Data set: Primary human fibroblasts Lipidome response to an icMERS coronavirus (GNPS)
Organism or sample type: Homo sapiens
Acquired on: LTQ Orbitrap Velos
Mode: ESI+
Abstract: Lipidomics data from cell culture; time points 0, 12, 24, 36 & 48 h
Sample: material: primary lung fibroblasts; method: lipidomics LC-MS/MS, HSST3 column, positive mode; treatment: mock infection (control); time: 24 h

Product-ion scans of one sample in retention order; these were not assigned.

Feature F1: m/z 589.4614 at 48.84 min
251.157 9
265.231 7
339.267 13
477.551 5
499.328 5
513.480 8
515.538 8
529.504 13
531.506 46
533.515 5
543.554 11
570.782 12
571.644 100
572.710 6

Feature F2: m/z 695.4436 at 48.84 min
184.073 52
185.077 19
221.154 72
227.201 13
228.204 12
256.236 12
363.172 100
419.235 75
475.298 18
527.256 48
583.318 68
591.360 16
639.380 42
695.443 14

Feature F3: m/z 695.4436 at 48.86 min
363.176 5
419.254 16
475.385 19
565.364 4
570.620 3
571.678 2
583.412 12
621.471 6
639.465 100
647.526 89
648.430 3
661.542 3
677.503 9

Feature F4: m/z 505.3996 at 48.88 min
282.098 4
283.082 13
291.289 5
339.298 4
431.473 7
443.429 8
447.474 15
449.363 6
451.325 5
469.487 11
487.495 100
488.465 6
496.456 4
497.127 14

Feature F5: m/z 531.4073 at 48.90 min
111.084 6
167.217 4
185.221 3
273.203 41
291.199 32
345.273 100
475.365 2
512.569 4
513.503 60

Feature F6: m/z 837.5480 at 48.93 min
146.982 70
184.073 35
185.077 3
207.999 8
224.749 2
227.200 9
228.205 4
547.473 30
569.454 100
652.545 3
654.618 17
693.447 65
752.521 51
778.609 6

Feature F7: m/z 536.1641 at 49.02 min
149.045 49
167.056 16
221.085 10
223.064 9
239.095 6
281.051 55
299.062 100
326.966 5
341.018 8
344.977 24
359.029 16
415.037 39
479.235 12
480.238 5

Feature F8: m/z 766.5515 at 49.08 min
184.050 36
267.325 7
341.314 7
375.347 9
474.405 9
623.647 6
625.602 100
679.648 5
707.541 43
708.643 6
723.559 9
730.780 6
748.669 39
749.621 57

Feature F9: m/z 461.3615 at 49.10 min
85.071 17
99.052 18
113.106 6
141.062 46
148.988 6
155.104 48
289.085 100
303.107 79
307.207 28
321.204 23
443.376 7
444.288 2

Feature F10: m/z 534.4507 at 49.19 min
348.321 5
447.417 9
461.307 9
474.557 10
476.482 18
479.184 46
488.563 6
492.540 8
498.538 7
502.485 16
506.488 5
515.889 5
516.616 100
517.532 36

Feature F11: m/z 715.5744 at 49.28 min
183.999 100
531.553 3
532.581 3
614.644 2
655.534 15
656.533 27
657.618 3
696.908 3
697.662 22
698.617 3

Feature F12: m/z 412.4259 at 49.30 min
296.068 2
300.361 11
301.146 13
338.369 11
353.420 2
356.426 3
366.438 2
370.269 7
377.451 4
383.469 6
394.429 100
395.352 18

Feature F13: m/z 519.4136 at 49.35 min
281.086 6
329.333 5
355.374 6
419.409 5
431.069 5
432.486 13
459.341 11
463.459 14
473.535 7
475.430 6
483.518 6
501.534 100
502.346 14
503.222 8

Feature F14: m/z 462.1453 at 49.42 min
106.898 5
120.957 5
149.045 24
150.044 9
167.056 6
225.042 7
273.199 6
277.942 5
341.020 12
342.020 54
359.029 36
360.029 100
389.295 5
430.091 27

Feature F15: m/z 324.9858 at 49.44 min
309.963 1
324.988 100

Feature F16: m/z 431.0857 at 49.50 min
98.985 14
149.045 22
151.042 9
167.056 7
201.128 4
202.131 4
208.953 5
341.019 8
342.019 7
343.016 45
359.029 18
360.030 14
361.027 100
431.088 17

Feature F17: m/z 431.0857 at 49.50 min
318.975 2
320.949 5
341.074 16
342.088 14
343.056 100
361.059 4

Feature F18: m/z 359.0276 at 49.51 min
106.900 60
109.102 82
113.901 54
148.942 49
167.063 63
219.950 61
221.106 55
260.734 56
265.026 100
305.882 52

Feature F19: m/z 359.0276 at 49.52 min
137.065 9
177.171 10
191.218 8
219.181 8
231.185 8
246.245 8
271.153 8
285.015 9
297.098 8
303.269 9
317.374 8
340.283 14
341.349 100
342.383 18

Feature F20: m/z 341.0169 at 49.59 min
91.058 3
310.969 1
324.987 37
325.987 41
327.965 1
341.019 100

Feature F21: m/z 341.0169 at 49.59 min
123.116 4
285.355 5
324.403 17
325.064 36
326.002 100
327.051 15

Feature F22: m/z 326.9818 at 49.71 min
98.984 1
137.024 1
215.071 1
310.964 1
311.961 1
326.985 100

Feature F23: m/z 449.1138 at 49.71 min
149.045 17
151.042 17
167.057 7
216.973 5
227.044 7
255.903 5
324.963 5
343.015 15
344.016 8
345.014 48
361.027 41
362.027 37
363.024 100
433.085 14

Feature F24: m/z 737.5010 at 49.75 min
146.982 17
184.074 61
185.078 9
244.163 6
412.354 6
484.737 6
490.006 7
518.333 7
549.305 12
554.492 100
628.985 6
639.446 12
678.482 34
718.729 7

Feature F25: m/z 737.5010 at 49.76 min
184.048 6
184.975 3
551.629 3
552.608 30
554.628 6
596.563 12
639.546 17
677.587 4
678.599 100
679.544 53
702.705 3
719.670 15
720.676 16
724.055 3

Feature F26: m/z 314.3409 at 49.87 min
169.109 1
254.213 2
258.227 1
279.282 1
296.298 37
297.232 3
314.336 100

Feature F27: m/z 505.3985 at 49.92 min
127.171 6
136.842 8
211.165 7
234.947 11
333.368 7
337.361 22
393.435 6
429.516 9
447.449 22
449.340 11
469.461 15
487.533 100
488.391 18
496.918 17

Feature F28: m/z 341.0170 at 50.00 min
91.058 2
310.970 1
324.987 34
341.018 100

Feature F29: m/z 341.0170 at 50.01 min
151.184 3
167.190 3
197.117 4
209.139 2
267.315 3
268.312 4
283.711 2
299.137 10
305.352 7
313.210 2
323.354 26
325.142 100
326.055 28
327.112 3

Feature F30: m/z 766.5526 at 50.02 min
184.027 13
375.316 13
503.544 7
514.522 7
580.587 5
581.683 6
625.649 100
679.543 86
706.768 6
707.602 14
708.714 5
720.637 4
748.682 25
749.596 46

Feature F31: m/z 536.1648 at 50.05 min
149.045 59
167.056 18
221.085 10
223.064 7
225.043 8
239.095 7
281.052 54
299.062 100
326.966 6
341.018 7
344.977 30
355.071 3
359.029 13
415.037 16

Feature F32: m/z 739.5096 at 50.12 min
95.086 3
121.101 3
135.117 2
184.074 44
185.077 6
203.179 3
238.227 3
311.259 26
312.262 22
331.284 3
597.486 6
598.491 100
608.669 4
641.441 5

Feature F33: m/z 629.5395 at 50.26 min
203.114 3
204.149 2
269.173 4
270.243 6
271.224 2
341.330 47
342.317 100
343.291 64
344.289 3
611.607 3

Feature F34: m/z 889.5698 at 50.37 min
269.214 2
270.250 3
341.331 3
342.249 3
343.365 5
344.314 3
603.513 5
627.639 18
628.656 30
629.629 100
758.717 7
857.741 33
871.622 9
872.683 2

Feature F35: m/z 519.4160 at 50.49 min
281.212 3
333.409 3
363.905 3
445.520 3
461.489 18
462.740 4
463.526 8
473.561 6
483.561 5
484.406 3
487.592 3
501.518 100
503.493 7
510.998 3

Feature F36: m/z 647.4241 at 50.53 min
479.236 6
535.299 56
591.361 100
647.424 90

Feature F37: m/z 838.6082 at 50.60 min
651.705 9
652.830 15
653.675 100
697.674 19
780.650 4
820.748 5

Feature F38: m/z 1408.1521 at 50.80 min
686.693 3
703.712 65
704.707 100
705.696 51
717.761 3
718.717 4
719.763 2
886.796 39
887.801 76
888.762 45

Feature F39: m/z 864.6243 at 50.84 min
520.772 12
521.707 18
522.698 14
540.578 7
679.666 40
712.302 6
777.618 5
805.609 6
806.668 22
827.245 6
832.756 9
846.155 8
846.785 100
847.731 26

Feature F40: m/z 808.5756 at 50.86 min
184.023 100
185.016 25
186.000 8
255.230 8
537.430 6
621.571 10
623.594 15
648.555 3
649.573 6
650.544 13
666.612 9
726.761 3
749.657 2
762.756 5

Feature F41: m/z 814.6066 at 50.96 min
184.027 7
627.613 19
628.646 17
629.628 100
630.265 3
673.728 7
703.684 2
716.629 3
754.732 3
755.685 8
756.801 2
796.663 5

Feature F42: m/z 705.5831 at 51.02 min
125.000 3
184.074 100
185.077 27
186.078 11

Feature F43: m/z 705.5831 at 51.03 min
184.075 100
185.035 27
186.129 11
686.684 5
687.779 14

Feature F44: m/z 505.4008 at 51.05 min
221.229 4
281.056 8
283.199 4
363.387 4
417.375 6
445.482 12
447.338 12
449.481 9
459.518 8
469.659 4
475.510 55
477.657 7
487.541 100
497.037 19

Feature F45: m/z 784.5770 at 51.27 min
184.093 100
185.065 25
186.032 6
207.997 22
262.053 3
577.631 22
599.602 9
617.685 2
686.668 13
697.609 22
724.645 3
725.674 5
766.774 2

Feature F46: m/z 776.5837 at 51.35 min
184.036 100
512.469 2
577.625 3
591.608 18
635.544 33
717.465 3
733.268 6
758.658 4

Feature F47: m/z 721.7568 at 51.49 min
184.074 100
185.077 22
186.078 14
368.390 4
386.277 4

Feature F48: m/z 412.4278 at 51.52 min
217.200 4
282.352 10
296.256 5
300.333 33
301.261 38
351.354 6
356.367 6
367.378 5
377.396 12
379.944 4
384.416 21
394.386 100
395.390 94
396.319 6

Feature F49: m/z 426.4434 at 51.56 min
366.365 3
391.368 3
396.490 3
408.482 100
409.388 17

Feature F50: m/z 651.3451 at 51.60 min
277.260 8
295.251 66
322.012 35
341.378 4
591.769 3
594.543 3
595.417 5
632.789 10
634.252 100

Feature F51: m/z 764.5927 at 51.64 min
91.054 3
95.086 5
109.101 3
119.086 4
121.101 3
125.000 3
131.086 3
184.073 100
185.077 13
337.273 5
338.278 4
339.290 8
340.293 8
624.507 26

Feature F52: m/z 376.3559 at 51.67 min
123.126 11
151.066 8
204.167 8
264.235 9
305.362 11
313.338 8
316.281 7
317.109 7
320.361 6
330.197 8
332.413 6
341.141 62
358.169 97
359.173 100

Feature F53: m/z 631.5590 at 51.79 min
163.178 6
329.311 6
342.416 7
345.380 23
346.357 59
347.389 40
543.748 7
555.590 7
557.610 18
571.627 11
573.565 18
575.660 9
595.747 7
613.648 100

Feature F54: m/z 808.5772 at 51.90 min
184.023 100
185.017 23
185.982 6
623.578 9
625.672 2
721.696 3
749.578 10
790.725 3

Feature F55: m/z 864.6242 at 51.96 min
522.694 7
540.622 100
598.653 8
609.632 18
679.615 68
702.713 15
732.723 12
733.704 52
779.685 12
805.718 10
806.715 9
832.837 10
847.037 17
847.932 8

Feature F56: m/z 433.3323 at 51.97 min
95.086 4
97.102 4
98.984 100
109.101 4
111.117 4
123.117 6
137.133 2
139.112 3
149.024 5
208.953 25
210.950 32
212.947 4
320.919 6
322.916 4

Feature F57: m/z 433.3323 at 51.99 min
99.120 11
127.157 41
141.061 50
148.991 14
210.919 15
275.085 86
289.101 81
293.235 17
307.170 20
320.961 100
322.913 72
377.428 14
415.446 80
416.339 21

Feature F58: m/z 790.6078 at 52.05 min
95.086 4
109.101 2
121.101 2
125.000 2
184.073 100
185.077 4
207.053 4
605.544 13
649.519 20

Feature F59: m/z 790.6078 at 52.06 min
184.095 5
603.639 8
604.664 11
605.627 100
606.246 4
649.631 65
731.602 2
732.768 9
772.763 2

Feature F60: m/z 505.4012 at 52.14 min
123.144 7
283.027 8
417.222 14
431.529 6
445.544 12
447.529 14
449.426 24
469.521 9
475.481 20
476.347 5
487.488 100
488.670 16
497.060 15
497.816 4

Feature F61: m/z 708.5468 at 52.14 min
184.074 100
185.077 25
186.078 11

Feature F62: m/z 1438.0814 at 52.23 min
705.750 21
706.677 67
720.710 11
732.686 100
733.670 18
746.701 12
889.788 4
915.725 34
916.746 15
1379.243 4

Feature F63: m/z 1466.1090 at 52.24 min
732.712 79
733.702 100
734.682 28
746.707 11
747.710 15
748.755 4
915.738 4
916.781 6
917.767 2
1406.234 3
1407.315 2

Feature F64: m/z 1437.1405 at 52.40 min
703.813 2
704.752 4
705.688 65
719.800 4
732.632 93
733.654 5
746.673 8
915.737 100
916.827 3
917.830 2

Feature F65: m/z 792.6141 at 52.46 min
125.000 3
146.982 23
184.073 100
185.077 3
587.504 8
609.485 14

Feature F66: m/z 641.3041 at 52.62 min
249.248 3
267.253 55
340.132 23
623.083 9
624.304 100

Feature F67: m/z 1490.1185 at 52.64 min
732.670 91
733.655 7
746.779 12
756.679 5
757.905 9
758.701 100
759.749 3
772.026 2
772.803 14
915.788 5
941.792 5
1431.337 6

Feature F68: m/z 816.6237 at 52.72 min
184.055 13
629.639 14
630.635 23
631.631 100
632.724 3
633.645 5
675.617 16
716.718 2
718.741 3
757.536 51
758.742 3
798.908 7
799.758 9

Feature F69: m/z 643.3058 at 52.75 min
267.265 37
268.241 12
269.262 17
340.034 6
341.066 5
341.991 13
624.576 8
625.669 19
626.354 100

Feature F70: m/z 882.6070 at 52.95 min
184.039 16
256.147 5
308.143 5
311.342 6
625.686 19
626.612 41
627.650 100
628.420 3
770.395 3
795.706 10
822.739 4
823.729 3
850.860 3
864.769 9

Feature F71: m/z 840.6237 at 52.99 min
126.864 7
146.982 12
176.146 7
184.074 100
227.201 14
309.281 12
340.771 8
476.262 7
529.599 7
572.472 10
655.563 26
657.379 10
699.535 14
835.793 8

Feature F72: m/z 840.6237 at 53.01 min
585.591 3
653.771 10
654.724 14
655.704 100
656.644 3
699.656 42
700.482 2
755.680 15
780.734 4
781.555 3
782.779 4
804.852 3
822.804 8
823.907 2

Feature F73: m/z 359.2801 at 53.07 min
89.076 8
135.049 55
191.237 8
239.292 11
247.109 75
249.163 9
299.268 10
303.366 8
310.366 7
317.200 8
323.360 11
331.113 17
341.320 100
342.231 33

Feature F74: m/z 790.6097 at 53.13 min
184.028 8
604.605 2
605.628 37
649.617 100
732.645 10

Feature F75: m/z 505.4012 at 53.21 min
165.210 4
221.251 3
323.703 4
337.390 3
352.435 3
403.439 4
417.321 7
429.486 4
445.498 5
447.441 6
449.421 22
487.542 100
488.479 8
496.963 8

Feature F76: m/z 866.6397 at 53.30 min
146.982 21
165.026 4
170.117 5
184.073 100
185.077 8
195.851 4
233.068 12
474.487 5
576.525 6
598.489 26
683.398 22
781.563 10
841.512 6

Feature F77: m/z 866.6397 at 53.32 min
233.150 22
611.711 26
681.686 100
683.605 21
725.760 28
734.724 15
735.630 29
781.735 96
807.418 34
808.659 48
831.760 15
834.768 27
848.813 24
849.761 38

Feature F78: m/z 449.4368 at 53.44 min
225.237 17
239.261 18
253.271 19
267.273 24
281.305 24
291.258 14
295.310 23
309.342 30
323.365 25
337.347 18
351.402 19
365.410 27
379.448 18
431.530 100

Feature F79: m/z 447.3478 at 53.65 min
85.093 13
99.073 10
141.117 61
148.968 5
287.941 3
289.124 100
307.198 32
431.220 5

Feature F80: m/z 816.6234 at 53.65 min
184.142 9
603.682 3
629.728 17
630.697 23
631.662 100
633.717 2
675.640 52
729.836 2
757.704 12
758.699 10
773.489 3
798.998 10
799.820 9

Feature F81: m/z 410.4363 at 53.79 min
102.084 9
109.119 4
137.180 5
199.234 3
210.262 3
284.343 17
305.782 4
309.308 6
311.228 4
341.268 32
369.348 6
375.450 10
380.700 4
392.484 100

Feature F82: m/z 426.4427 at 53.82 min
137.899 8
259.204 57
268.307 6
283.199 6
296.251 10
349.406 6
353.388 8
356.345 13
367.349 9
391.455 8
398.923 5
408.417 79
409.419 100
426.447 68

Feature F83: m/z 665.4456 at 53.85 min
184.009 27
309.335 31
371.140 14
605.716 7
606.791 6
607.656 23
608.477 28
609.523 68
629.795 14
630.652 36
633.687 8
646.630 27
647.591 100
648.542 33

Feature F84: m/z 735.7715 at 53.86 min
124.999 2
184.074 100
185.077 28
186.078 26
187.081 7
368.389 38
369.393 40
387.289 3

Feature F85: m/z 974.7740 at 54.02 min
171.884 4
184.073 8
319.296 4
353.967 3
368.394 9
383.140 24
439.204 100
472.263 3
495.266 89
551.330 13
694.885 3
758.347 4
902.016 3
922.033 4

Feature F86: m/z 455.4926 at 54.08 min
187.223 25
203.248 7
325.317 11
338.678 8
385.413 11
394.474 23
396.423 23
397.487 30
399.063 24
420.464 82
423.471 13
424.415 7
437.477 100
438.481 72

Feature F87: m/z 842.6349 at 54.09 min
106.899 5
146.982 7
184.073 100
217.079 3
227.202 4
228.930 3
283.263 4
311.295 28
511.157 3
563.382 3
659.501 12
701.544 5
709.296 3
825.386 3

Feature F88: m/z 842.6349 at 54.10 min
184.085 6
655.679 13
656.702 21
657.712 100
659.615 7
701.675 32
755.745 4
783.552 38
784.716 9
798.999 2
810.937 3
824.864 15
825.750 4

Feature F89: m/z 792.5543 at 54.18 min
184.058 13
605.667 4
606.651 7
607.681 31
650.708 2
651.639 100

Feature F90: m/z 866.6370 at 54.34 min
95.086 4
109.101 5
146.981 7
158.118 15
184.073 100
185.072 4
371.836 3
478.325 4
479.332 13
480.333 9
504.346 5
681.590 6
683.405 6
779.442 5

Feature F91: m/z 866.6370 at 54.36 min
478.389 13
479.514 23
480.435 15
610.645 30
611.695 96
681.689 100
725.759 12
749.449 9
781.676 18
806.746 10
808.737 18
834.818 10
848.729 39
849.785 11
